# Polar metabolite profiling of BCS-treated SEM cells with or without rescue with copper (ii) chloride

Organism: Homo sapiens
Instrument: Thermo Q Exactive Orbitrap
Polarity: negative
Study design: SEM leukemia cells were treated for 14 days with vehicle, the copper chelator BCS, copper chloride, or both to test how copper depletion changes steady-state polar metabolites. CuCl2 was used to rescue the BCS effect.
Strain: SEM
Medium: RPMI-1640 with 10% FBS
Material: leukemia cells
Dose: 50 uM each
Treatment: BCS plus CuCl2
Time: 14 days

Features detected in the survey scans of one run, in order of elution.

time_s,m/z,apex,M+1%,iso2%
473,521.030,1.1e5,-,-
473,86.025,1.0e5,-,-
473,249.992,1.0e5,-,-
474,363.074,2.4e5,-,-
475,434.040,1.7e5,-,-
475,215.033,1.7e5,-,-
475,179.056,1.6e5,-,-
475,201.113,1.3e5,-,-
475,330.920,1.1e5,-,-
476,270.008,1.2e6,9,-
476,387.037,1.5e5,-,-
476,310.003,1.3e5,-,-
476,333.027,1.3e5,-,-
476,243.051,1.3e6,13,-
476,362.055,4.2e5,-,-
476,96.977,2.8e5,-,-
476,321.083,2.1e5,-,-
476,223.046,2.0e5,-,-
476,361.058,1.5e5,-,-
476,283.046,1.4e5,-,-
476,361.990,1.2e5,-,-
476,395.064,1.2e5,-,-
477,407.084,4.0e5,-,-
478,201.041,1.8e6,-,-
478,239.004,3.1e5,-,-
478,135.035,1.7e5,-,-
478,222.062,1.6e5,-,-
478,134.018,1.6e5,-,-
478,185.987,1.4e5,-,-
478,377.053,1.3e5,-,-
478,363.995,1.3e5,-,-
478,135.045,1.1e5,-,-
479,287.052,1.2e6,11,-
479,277.037,9.0e5,-,-
479,363.038,5.2e5,12,-
479,249.062,3.7e5,-,-
479,111.020,3.2e5,-,-
479,276.041,3.0e5,-,-
479,191.039,2.7e5,-,-
479,323.043,2.4e5,-,-
479,307.067,2.1e5,-,-
479,226.013,2.0e5,-,-
479,266.002,1.9e5,-,-
479,115.004,1.7e5,-,-
479,395.175,1.5e5,-,-
479,351.037,1.4e5,-,-
479,449.074,1.3e5,-,-
479,319.048,1.3e5,-,-
480,305.033,1.1e6,11,-
480,437.094,3.7e5,21,-
480,304.036,2.9e5,-,-
480,248.054,1.2e5,-,-
481,165.029,1.2e6,-,-
481,266.998,7.1e5,-,-
481,309.052,5.7e5,-,-
481,163.017,5.7e5,-,-
481,220.984,3.8e5,-,-
481,297.047,3.1e5,-,-
481,558.999,2.8e5,26,-
481,193.014,2.2e5,-,-
481,173.093,1.9e5,-,-
481,196.065,1.6e5,-,-
481,349.058,1.1e5,-,-
482,353.053,3.3e5,-,-
482,234.062,1.9e5,-,-
482,231.032,1.8e5,-,-
482,353.090,1.4e5,-,-
482,409.100,1.2e5,-,-
482,134.895,1.5e6,-,-
482,290.057,4.8e5,-,-
482,163.080,4.7e5,-,-
482,376.050,4.0e5,-,-
482,578.931,3.2e5,-,-
482,189.021,3.1e5,-,-
482,446.990,2.8e5,-,-
482,247.063,2.6e5,-,-
482,343.052,2.4e5,-,-
482,272.054,2.4e5,-,-
482,233.047,2.1e5,-,-
482,85.010,2.0e5,-,-
482,247.027,1.7e5,-,-
482,391.069,1.3e5,-,-
482,142.015,1.2e5,-,-
483,349.039,1.5e6,-,-
483,535.053,2.5e5,-,-
483,229.959,1.9e5,-,-
484,293.069,1.8e6,-,-
484,147.030,1.4e6,-,-
484,369.014,1.0e6,-,-
484,132.868,9.7e5,-,-
484,136.892,6.0e5,-,-
484,394.009,4.4e5,-,-
484,160.842,3.0e5,-,-
484,136.863,2.1e5,-,-
484,423.078,1.6e5,-,-
484,237.023,1.5e5,-,-
484,325.058,1.5e5,-,-
484,402.992,1.4e5,-,-
484,321.064,1.2e5,-,-
484,264.061,1.0e5,-,-
485,292.072,4.6e5,-,-
485,351.055,1.7e6,-,-
485,371.029,1.1e6,18,-
485,449.007,2.9e5,-,-
485,374.113,2.7e5,-,-
485,350.043,2.3e5,-,-
485,333.069,1.8e5,-,-
486,562.066,1.2e5,-,-
487,135.023,1.8e6,-,-
487,341.019,1.7e6,15,-
487,211.001,8.1e5,-,-
487,321.045,4.0e5,-,-
487,191.037,4.0e5,-,-
487,305.024,3.8e5,-,-
487,222.999,3.7e5,-,-
487,458.040,2.5e5,-,-
487,294.072,2.4e5,-,-
487,277.944,1.8e5,-,-
487,288.975,1.8e5,-,-
487,231.051,1.7e5,-,-
487,345.067,1.7e5,-,-
487,580.980,1.6e5,-,-
488,349.014,7.5e5,23,-
488,373.045,7.2e5,16,-
488,353.019,3.5e5,-,-
488,367.029,2.4e5,-,-
488,396.023,2.3e5,-,-
488,355.035,2.3e5,-,-
488,418.996,1.6e5,-,-
488,539.083,1.2e5,-,-
488,197.808,9.4e5,-,-
488,101.004,4.7e5,-,-
488,489.055,4.3e5,-,-
488,367.100,3.7e5,-,-
488,164.016,3.7e5,-,-
488,314.026,2.8e5,-,-
488,295.013,2.8e5,-,-
488,323.008,2.8e5,-,-
488,365.085,2.6e5,-,-
488,376.128,2.4e5,-,-
488,451.022,2.4e5,-,-
488,487.040,2.2e5,-,-
488,537.068,1.8e5,-,-
489,343.034,1.5e6,11,-
489,421.012,2.5e5,-,-
489,459.045,1.7e5,-,-
490,353.071,1.1e6,9,-
490,163.032,7.6e5,-,-
490,325.024,5.6e5,-,-
490,192.989,3.8e5,-,-
490,166.075,3.7e5,-,-
490,227.202,3.4e5,-,-
490,346.119,2.5e5,-,-
490,233.155,2.5e5,-,-
490,230.986,2.4e5,-,-
490,352.059,2.4e5,-,-
491,313.023,1.8e6,-,-
491,309.026,4.2e5,-,-
491,181.072,7.6e5,-,-
491,195.811,5.7e5,-,-
491,134.271,4.3e5,-,-
491,135.795,3.8e5,-,-
491,365.013,3.3e5,-,-
491,641.018,2.2e5,-,-
491,369.045,1.9e5,-,-
491,351.977,1.8e5,-,-
493,264.160,3.0e5,-,-
493,313.056,2.8e5,-,-
493,440.030,2.3e5,-,-
493,391.001,2.2e5,-,-
493,233.047,2.2e5,-,-
494,301.078,1.9e6,-,-
494,164.985,1.5e6,-,-
494,101.005,7.7e5,-,-
494,185.009,7.3e5,-,-
494,134.865,5.2e5,-,-
494,307.002,3.1e5,-,-
494,249.042,3.1e5,-,-
494,328.060,2.5e5,-,-
494,395.082,1.6e5,-,-
495,643.007,1.1e5,-,-
495,263.058,1.8e6,-,-
495,135.073,1.3e6,-,-
495,161.009,9.6e5,-,-
495,161.026,8.4e5,-,-
495,136.892,5.2e5,-,-
495,262.061,4.1e5,-,-
495,342.980,3.1e5,-,-
495,324.099,3.0e5,-,-
495,276.041,2.9e5,-,-
495,301.057,2.7e5,-,-
495,243.028,1.8e5,-,-
495,467.085,1.7e5,-,-
495,354.110,1.6e5,-,-
495,567.050,1.6e5,-,-
495,315.035,1.5e5,-,-
497,277.037,1.6e6,-,-
497,331.067,1.1e6,-,-
497,355.106,4.8e5,-,-
497,243.051,2.1e5,-,-
